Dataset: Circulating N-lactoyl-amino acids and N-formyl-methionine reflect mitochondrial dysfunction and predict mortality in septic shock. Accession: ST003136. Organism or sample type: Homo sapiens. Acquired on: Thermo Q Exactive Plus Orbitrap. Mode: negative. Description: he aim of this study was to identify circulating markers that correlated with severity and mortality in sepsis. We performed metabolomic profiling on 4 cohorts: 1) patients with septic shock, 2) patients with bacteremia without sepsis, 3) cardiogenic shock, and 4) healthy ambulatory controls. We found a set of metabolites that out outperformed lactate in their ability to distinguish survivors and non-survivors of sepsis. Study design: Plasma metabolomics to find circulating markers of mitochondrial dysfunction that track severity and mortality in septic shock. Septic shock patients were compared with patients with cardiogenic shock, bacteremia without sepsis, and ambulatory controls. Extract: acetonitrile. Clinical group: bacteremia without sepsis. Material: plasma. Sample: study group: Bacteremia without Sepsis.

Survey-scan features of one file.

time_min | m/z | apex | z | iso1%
4.31 | 265.044 | 4.0e5 | - | -
4.31 | 306.058 | 2.8e5 | - | -
4.31 | 217.053 | 2.4e5 | - | -
4.31 | 356.099 | 1.5e5 | - | -
4.31 | 328.040 | 1.2e5 | - | -
4.31 | 383.024 | 9.0e4 | - | -
4.31 | 244.060 | 7.2e4 | - | -
4.31 | 216.056 | 6.8e4 | - | -
4.31 | 327.045 | 5.9e4 | - | -
4.31 | 183.041 | 4.9e4 | - | -
4.31 | 407.070 | 4.7e4 | - | -
4.31 | 191.108 | 3.4e4 | - | -
4.33 | 294.113 | 2.6e5 | 2 | 32
4.33 | 487.132 | 1.8e5 | - | -
4.33 | 327.024 | 1.7e5 | - | -
4.33 | 325.065 | 1.7e5 | - | -
4.33 | 509.113 | 1.3e5 | - | -
4.33 | 347.047 | 8.4e4 | - | -
4.33 | 298.933 | 6.1e4 | - | -
4.33 | 219.066 | 3.5e4 | - | -
4.35 | 427.085 | 3.8e5 | - | -
4.35 | 240.975 | 3.6e5 | - | -
4.35 | 96.021 | 2.6e5 | - | -
4.35 | 449.068 | 1.6e5 | - | -
4.35 | 384.080 | 1.4e5 | - | -
4.35 | 242.972 | 1.1e5 | - | -
4.35 | 267.994 | 9.1e4 | - | -
4.35 | 539.250 | 8.7e4 | - | -
4.35 | 269.035 | 8.6e4 | - | -
4.35 | 300.952 | 8.0e4 | - | -
4.35 | 200.104 | 7.9e4 | - | -
4.35 | 589.233 | 7.9e4 | - | -
4.35 | 281.249 | 7.0e4 | - | -
4.35 | 322.978 | 5.3e4 | - | -
4.35 | 271.032 | 5.0e4 | - | -
4.35 | 226.980 | 4.3e4 | - | -
4.35 | 181.123 | 3.9e4 | - | -
4.35 | 136.991 | 3.3e4 | - | -
4.35 | 90.992 | 3.0e4 | - | -
4.37 | 140.010 | 9.2e5 | - | -
4.37 | 389.022 | 4.9e5 | - | -
4.37 | 139.026 | 3.8e5 | - | -
4.37 | 184.013 | 2.9e5 | - | -
4.37 | 97.005 | 2.7e5 | - | -
4.37 | 204.998 | 1.9e5 | - | -
4.37 | 227.129 | 1.9e5 | - | -
4.37 | 367.039 | 1.8e5 | - | -
4.37 | 265.019 | 1.7e5 | - | -
4.37 | 446.980 | 1.1e5 | - | -
4.37 | 527.213 | 8.6e4 | - | -
4.37 | 347.022 | 6.9e4 | - | -
4.37 | 268.991 | 6.3e4 | - | -
4.37 | 471.024 | 6.1e4 | - | -
4.37 | 122.000 | 5.3e4 | - | -
4.37 | 243.995 | 4.6e4 | - | -
4.37 | 287.001 | 4.5e4 | - | -
4.37 | 88.012 | 3.1e4 | - | -
4.37 | 158.939 | 3.1e4 | - | -
4.39 | 146.046 | 5.3e5 | - | -
4.39 | 613.360 | 3.9e5 | 1 | 36
4.39 | 244.094 | 2.4e5 | - | -
4.39 | 154.062 | 1.3e5 | - | -
4.39 | 220.063 | 1.3e5 | - | -
4.39 | 343.103 | 1.1e5 | - | -
4.39 | 176.994 | 6.4e4 | - | -
4.39 | 376.200 | 4.7e4 | - | -
4.39 | 429.025 | 4.3e4 | - | -
4.39 | 108.020 | 3.9e4 | - | -
4.39 | 415.125 | 3.8e4 | - | -
4.39 | 404.981 | 3.6e4 | - | -
4.41 | 303.072 | 2.1e5 | - | -
4.41 | 261.029 | 1.2e5 | - | -
4.41 | 216.088 | 1.1e5 | - | -
4.41 | 156.067 | 7.4e4 | - | -
4.41 | 118.041 | 6.5e4 | - | -
4.41 | 369.004 | 5.4e4 | - | -
4.41 | 161.009 | 5.3e4 | - | -
4.41 | 223.009 | 5.1e4 | - | -
4.41 | 125.900 | 4.4e4 | - | -
4.41 | 150.056 | 3.7e4 | - | -
4.41 | 308.983 | 3.5e4 | - | -
4.41 | 235.073 | 3.4e4 | - | -
4.41 | 222.013 | 3.2e4 | - | -
4.41 | 226.117 | 3.2e4 | - | -
4.43 | 142.051 | 6.4e5 | - | -
4.43 | 212.090 | 5.4e5 | - | -
4.43 | 194.906 | 2.8e5 | - | -
4.43 | 406.070 | 1.7e5 | - | -
4.43 | 219.078 | 1.6e5 | - | -
4.43 | 233.026 | 1.2e5 | - | -
4.43 | 235.023 | 6.2e4 | - | -
4.43 | 214.070 | 5.0e4 | - | -
4.43 | 226.075 | 4.9e4 | - | -
4.43 | 122.036 | 4.3e4 | - | -
4.43 | 269.139 | 3.5e4 | - | -
4.43 | 335.044 | 3.5e4 | - | -
4.43 | 309.086 | 3.5e4 | - | -
4.43 | 127.040 | 3.4e4 | - | -
4.43 | 138.988 | 3.3e4 | - | -
4.45 | 170.080 | 2.2e5 | - | -
4.45 | 188.046 | 2.0e5 | - | -
4.45 | 195.064 | 1.2e5 | - | -
4.45 | 172.062 | 9.6e4 | - | -
4.45 | 174.077 | 8.5e4 | - | -
4.45 | 283.164 | 8.0e4 | - | -
4.45 | 156.965 | 7.6e4 | - | -
4.45 | 200.043 | 6.5e4 | - | -
4.45 | 294.094 | 6.4e4 | - | -
4.45 | 157.037 | 5.9e4 | - | -
4.45 | 304.940 | 4.9e4 | - | -
4.45 | 195.906 | 4.9e4 | - | -
4.45 | 215.065 | 4.8e4 | - | -
4.45 | 220.028 | 4.0e4 | - | -
4.45 | 123.056 | 3.8e4 | - | -
4.45 | 99.926 | 3.2e4 | - | -
4.45 | 121.944 | 3.2e4 | - | -
4.47 | 181.037 | 5.9e5 | - | -
4.47 | 246.981 | 2.4e5 | - | -
4.47 | 146.082 | 1.1e5 | - | -
4.47 | 263.012 | 9.4e4 | - | -
4.47 | 222.937 | 8.4e4 | - | -
4.47 | 262.955 | 7.4e4 | - | -
4.47 | 300.084 | 6.9e4 | - | -
4.47 | 220.945 | 5.9e4 | - | -
4.47 | 174.041 | 5.3e4 | - | -
4.47 | 200.986 | 4.3e4 | - | -
4.47 | 351.177 | 4.1e4 | - | -
4.47 | 167.932 | 3.8e4 | - | -
4.47 | 320.971 | 3.6e4 | - | -
4.47 | 302.948 | 3.5e4 | - | -
4.47 | 481.209 | 3.3e4 | - | -
4.47 | 238.911 | 3.0e4 | - | -
4.49 | 144.067 | 4.7e5 | - | -
4.49 | 181.010 | 4.3e5 | - | -
4.49 | 152.996 | 3.9e5 | - | -
4.49 | 116.972 | 3.5e5 | - | -
4.49 | 204.971 | 1.5e5 | - | -
4.49 | 218.020 | 1.5e5 | - | -
4.49 | 118.970 | 1.2e5 | - | -
4.49 | 114.936 | 1.2e5 | - | -
4.49 | 286.974 | 9.4e4 | - | -
4.49 | 194.046 | 7.4e4 | - | -
4.49 | 282.156 | 6.7e4 | - | -
4.49 | 345.016 | 6.1e4 | - | -
4.49 | 198.976 | 4.0e4 | - | -
4.49 | 270.943 | 4.0e4 | - | -
4.49 | 280.979 | 4.0e4 | - | -
4.49 | 368.977 | 3.9e4 | - | -
4.51 | 260.023 | 7.7e5 | - | -
4.51 | 283.078 | 4.6e5 | 1 | 12
4.51 | 189.035 | 3.5e5 | - | -
4.51 | 282.005 | 2.8e5 | - | -
4.51 | 211.082 | 2.4e5 | - | -
4.51 | 381.152 | 2.0e5 | - | -
4.51 | 249.079 | 1.4e5 | - | -
4.51 | 304.044 | 9.7e4 | - | -
4.51 | 189.067 | 9.4e4 | - | -
4.51 | 328.984 | 9.0e4 | - | -
4.51 | 205.035 | 7.5e4 | - | -
4.51 | 364.009 | 5.5e4 | - | -
4.51 | 280.104 | 5.1e4 | - | -
4.51 | 255.035 | 4.7e4 | - | -
4.51 | 194.067 | 4.3e4 | - | -
4.51 | 196.048 | 4.3e4 | - | -
4.51 | 297.979 | 3.8e4 | - | -
4.53 | 85.005 | 6.3e5 | - | -
4.53 | 137.036 | 4.1e5 | - | -
4.53 | 300.112 | 2.5e5 | - | -
4.53 | 311.116 | 2.0e5 | - | -
4.53 | 337.126 | 1.7e5 | - | -
4.53 | 145.070 | 1.5e5 | - | -
4.53 | 199.059 | 1.4e5 | - | -
4.53 | 220.083 | 1.2e5 | - | -
4.53 | 93.046 | 1.2e5 | - | -
4.53 | 233.057 | 9.7e4 | - | -
4.53 | 252.089 | 6.8e4 | - | -
4.53 | 215.129 | 6.2e4 | - | -
4.53 | 176.056 | 6.0e4 | - | -
4.53 | 126.056 | 4.4e4 | - | -
4.53 | 149.041 | 3.6e4 | - | -
4.55 | 150.040 | 4.7e5 | - | -
4.55 | 369.134 | 4.2e5 | 1 | 15
4.55 | 138.017 | 2.8e5 | - | -
4.55 | 279.089 | 2.6e5 | - | -
4.55 | 198.038 | 2.4e5 | - | -
4.55 | 206.002 | 2.3e5 | - | -
4.55 | 188.036 | 2.3e5 | - | -
4.55 | 98.949 | 2.0e5 | - | -
4.55 | 173.994 | 1.9e5 | - | -
4.55 | 220.021 | 1.8e5 | - | -
4.55 | 319.077 | 1.7e5 | - | -
4.55 | 173.026 | 1.2e5 | - | -
4.55 | 233.021 | 1.1e5 | - | -
4.55 | 338.114 | 9.9e4 | - | -
4.55 | 270.040 | 8.8e4 | - | -
4.55 | 207.999 | 7.3e4 | - | -
4.55 | 100.946 | 7.1e4 | - | -
4.55 | 87.020 | 5.8e4 | - | -
4.55 | 232.026 | 5.1e4 | - | -
4.55 | 141.011 | 5.0e4 | - | -
4.55 | 302.024 | 4.3e4 | - | -
4.55 | 155.033 | 3.6e4 | - | -
4.55 | 136.040 | 3.1e4 | - | -
4.57 | 258.075 | 5.3e5 | - | -
4.57 | 230.047 | 3.5e5 | - | -
4.57 | 340.125 | 2.6e5 | 1 | 15
4.57 | 120.996 | 2.2e5 | - | -
4.57 | 260.072 | 2.0e5 | - | -
4.57 | 100.041 | 1.6e5 | - | -
4.57 | 145.014 | 1.6e5 | - | -
4.57 | 239.093 | 1.4e5 | - | -
4.57 | 217.053 | 1.0e5 | - | -
4.57 | 156.053 | 1.0e5 | - | -
4.57 | 371.149 | 1.0e5 | - | -
4.57 | 263.058 | 1.0e5 | - | -
4.57 | 311.061 | 8.4e4 | - | -
4.57 | 312.050 | 6.7e4 | - | -
4.57 | 278.093 | 6.5e4 | - | -
4.57 | 155.046 | 5.8e4 | - | -
4.57 | 141.023 | 4.5e4 | - | -
4.59 | 102.020 | 9.0e5 | - | -
4.59 | 324.094 | 8.0e5 | 1 | 12
4.59 | 299.098 | 6.9e5 | 1 | 10
4.59 | 307.084 | 6.5e5 | 1 | 11
4.59 | 222.098 | 3.3e5 | - | -
4.59 | 82.030 | 3.2e5 | - | -
4.59 | 223.020 | 1.9e5 | - | -
4.59 | 306.088 | 1.8e5 | - | -
4.59 | 301.060 | 1.7e5 | - | -
4.59 | 372.097 | 1.4e5 | - | -
4.59 | 172.062 | 1.2e5 | - | -
4.59 | 305.023 | 8.9e4 | - | -
4.59 | 363.124 | 4.6e4 | - | -
4.59 | 141.013 | 4.4e4 | - | -
4.59 | 159.030 | 3.7e4 | - | -
4.61 | 171.041 | 7.9e5 | - | -
4.61 | 132.997 | 3.0e5 | - | -
4.61 | 282.083 | 1.9e5 | - | -
4.61 | 302.661 | 1.8e5 | 2 | 32
4.61 | 322.114 | 1.3e5 | - | -
4.61 | 351.104 | 1.2e5 | - | -
4.61 | 211.001 | 1.1e5 | - | -
4.61 | 211.098 | 1.1e5 | - | -
4.61 | 303.669 | 9.0e4 | - | -
4.61 | 113.061 | 7.9e4 | - | -
4.61 | 152.007 | 7.7e4 | - | -
4.61 | 236.971 | 6.9e4 | - | -
4.61 | 147.947 | 5.2e4 | - | -
4.61 | 134.036 | 3.3e4 | - | -
4.63 | 296.099 | 5.6e5 | 1 | 13
4.63 | 99.007 | 5.2e5 | - | -
4.63 | 339.110 | 4.0e5 | 1 | 13
4.63 | 163.061 | 3.9e5 | - | -
4.63 | 147.066 | 2.2e5 | - | -
4.63 | 94.981 | 2.1e5 | - | -
4.63 | 157.025 | 2.0e5 | - | -
4.63 | 215.104 | 1.8e5 | - | -
4.63 | 234.976 | 1.7e5 | - | -
4.63 | 100.986 | 1.4e5 | - | -
4.63 | 113.036 | 1.3e5 | - | -
4.63 | 261.059 | 1.2e5 | - | -
4.63 | 164.978 | 7.5e4 | - | -
4.63 | 408.130 | 6.7e4 | - | -
4.63 | 182.989 | 6.2e4 | - | -
4.63 | 365.135 | 6.0e4 | - | -
4.63 | 127.051 | 5.7e4 | - | -
4.63 | 197.082 | 4.8e4 | - | -
4.63 | 313.114 | 4.3e4 | - | -
4.63 | 343.062 | 3.0e4 | - | -
4.65 | 103.004 | 7.0e5 | - | -
4.65 | 283.030 | 5.5e5 | - | -
4.65 | 326.125 | 4.2e5 | 1 | 22
4.65 | 180.060 | 3.1e5 | - | -
4.65 | 321.130 | 2.0e5 | - | -
4.65 | 332.145 | 2.0e5 | - | -
4.65 | 344.135 | 1.8e5 | - | -
4.65 | 102.056 | 1.7e5 | - | -
4.65 | 269.088 | 1.5e5 | - | -
4.65 | 178.072 | 1.4e5 | - | -
4.65 | 282.034 | 1.3e5 | - | -
4.65 | 325.077 | 1.1e5 | - | -
4.65 | 205.053 | 9.3e4 | - | -
4.65 | 142.996 | 9.0e4 | - | -
4.65 | 272.098 | 7.8e4 | - | -
4.65 | 310.151 | 7.7e4 | - | -
4.65 | 185.093 | 7.6e4 | - | -
4.65 | 217.119 | 6.9e4 | - | -
4.65 | 340.071 | 6.3e4 | - | -
4.65 | 144.975 | 5.8e4 | - | -
4.65 | 132.030 | 5.4e4 | - | -
4.65 | 187.109 | 4.8e4 | - | -
4.65 | 122.022 | 4.6e4 | - | -
4.65 | 173.082 | 4.5e4 | - | -
4.65 | 301.653 | 4.0e4 | - | -
4.67 | 153.017 | 2.9e5 | - | -
4.67 | 141.067 | 2.4e5 | - | -
4.67 | 74.025 | 2.4e5 | - | -
4.67 | 198.114 | 2.0e5 | - | -
4.67 | 173.057 | 1.8e5 | - | -
4.67 | 145.062 | 7.4e4 | - | -
4.67 | 72.017 | 4.1e4 | - | -
4.67 | 264.073 | 4.0e4 | - | -
4.67 | 473.239 | 3.3e4 | - | -
4.69 | 213.113 | 2.0e5 | - | -
4.69 | 158.046 | 6.8e4 | - | -
4.69 | 129.075 | 6.0e4 | - | -
4.69 | 389.120 | 5.9e4 | - | -
4.69 | 235.020 | 5.1e4 | - | -
4.69 | 135.030 | 5.0e4 | - | -
4.69 | 325.125 | 3.8e4 | - | -
4.71 | 204.014 | 6.5e5 | - | -
4.71 | 339.056 | 6.0e5 | 1 | 10
4.71 | 209.057 | 2.3e5 | - | -
4.71 | 175.061 | 2.3e5 | - | -
4.71 | 286.017 | 1.6e5 | - | -
4.71 | 346.038 | 1.5e5 | - | -
4.71 | 266.014 | 1.5e5 | - | -
4.71 | 368.020 | 5.9e4 | - | -
4.71 | 225.088 | 3.4e4 | - | -
4.73 | 256.059 | 3.6e5 | - | -
4.73 | 142.087 | 1.8e5 | - | -
4.73 | 469.056 | 1.8e5 | - | -
4.73 | 226.058 | 1.8e5 | - | -
4.73 | 504.132 | 1.7e5 | - | -
4.73 | 258.056 | 1.1e5 | - | -
4.73 | 189.077 | 9.9e4 | - | -
4.73 | 280.084 | 8.3e4 | - | -
4.73 | 244.006 | 7.0e4 | - | -
4.73 | 283.078 | 6.3e4 | - | -
4.73 | 139.019 | 5.9e4 | - | -
4.73 | 173.093 | 5.6e4 | - | -
4.73 | 530.148 | 5.6e4 | - | -
4.73 | 138.020 | 3.2e4 | - | -
4.75 | 277.074 | 2.2e5 | - | -
4.75 | 199.098 | 1.4e5 | - | -
4.75 | 403.122 | 1.4e5 | - | -
4.75 | 311.666 | 1.1e5 | - | -
4.75 | 201.113 | 9.7e4 | - | -
4.75 | 107.050 | 8.9e4 | - | -
4.75 | 276.077 | 6.2e4 | - | -
4.75 | 396.119 | 5.2e4 | - | -
4.77 | 365.071 | 7.3e5 | 1 | 11
4.77 | 214.102 | 5.2e5 | - | -
4.77 | 171.041 | 4.3e5 | 1 | 10
4.77 | 673.192 | 3.7e5 | 1 | 25
4.77 | 403.027 | 2.7e5 | - | -
4.77 | 122.000 | 2.0e5 | - | -
4.77 | 322.065 | 1.9e5 | - | -
4.77 | 466.205 | 1.8e5 | - | -
4.77 | 338.060 | 1.7e5 | - | -
4.77 | 397.116 | 1.7e5 | 1 | 19
4.77 | 608.049 | 1.6e5 | - | -
4.77 | 166.003 | 1.5e5 | - | -
4.77 | 343.187 | 1.3e5 | - | -
4.77 | 305.039 | 1.0e5 | - | -
4.77 | 202.049 | 1.0e5 | - | -
4.77 | 356.099 | 9.8e4 | - | -
4.77 | 106.044 | 9.3e4 | - | -
4.77 | 238.025 | 7.0e4 | - | -
4.77 | 119.050 | 6.2e4 | - | -
4.77 | 205.119 | 5.9e4 | - | -
4.77 | 401.062 | 5.6e4 | - | -
4.77 | 213.096 | 5.0e4 | - | -
4.77 | 157.050 | 4.6e4 | - | -
4.77 | 219.034 | 4.5e4 | - | -
4.77 | 166.013 | 4.3e4 | - | -
4.77 | 407.070 | 3.9e4 | - | -
4.77 | 279.233 | 3.6e4 | - | -
4.79 | 385.088 | 6.8e5 | 1 | 17
4.79 | 85.005 | 5.8e5 | - | -
4.79 | 111.031 | 3.7e5 | - | -
4.79 | 112.015 | 3.5e5 | - | -
4.79 | 140.023 | 2.2e5 | - | -
4.79 | 590.109 | 2.0e5 | - | -
4.79 | 362.096 | 1.6e5 | - | -
4.79 | 383.123 | 1.5e5 | - | -
4.79 | 163.040 | 1.4e5 | - | -
4.79 | 90.010 | 8.3e4 | - | -
4.79 | 181.064 | 8.0e4 | - | -
4.79 | 148.041 | 7.9e4 | - | -
4.79 | 122.025 | 7.8e4 | - | -
4.79 | 410.147 | 6.8e4 | - | -
4.79 | 555.155 | 6.6e4 | - | -
4.79 | 166.029 | 6.3e4 | - | -
4.79 | 135.971 | 4.9e4 | - | -
4.79 | 183.379 | 4.9e4 | - | -
4.79 | 208.062 | 4.7e4 | - | -
4.79 | 180.700 | 4.5e4 | - | -
4.79 | 242.985 | 3.6e4 | - | -
4.80 | 360.130 | 9.1e5 | 1 | 17
4.80 | 82.954 | 7.2e5 | - | -
4.80 | 264.035 | 6.4e5 | - | -
4.80 | 262.070 | 5.3e5 | 1 | 13
4.80 | 541.266 | 1.2e5 | - | -
4.80 | 409.035 | 1.2e5 | - | -
4.80 | 324.073 | 1.1e5 | - | -
4.80 | 267.010 | 8.6e4 | - | -
4.80 | 379.069 | 8.6e4 | - | -
4.80 | 93.035 | 5.5e4 | - | -
4.80 | 554.158 | 5.0e4 | - | -
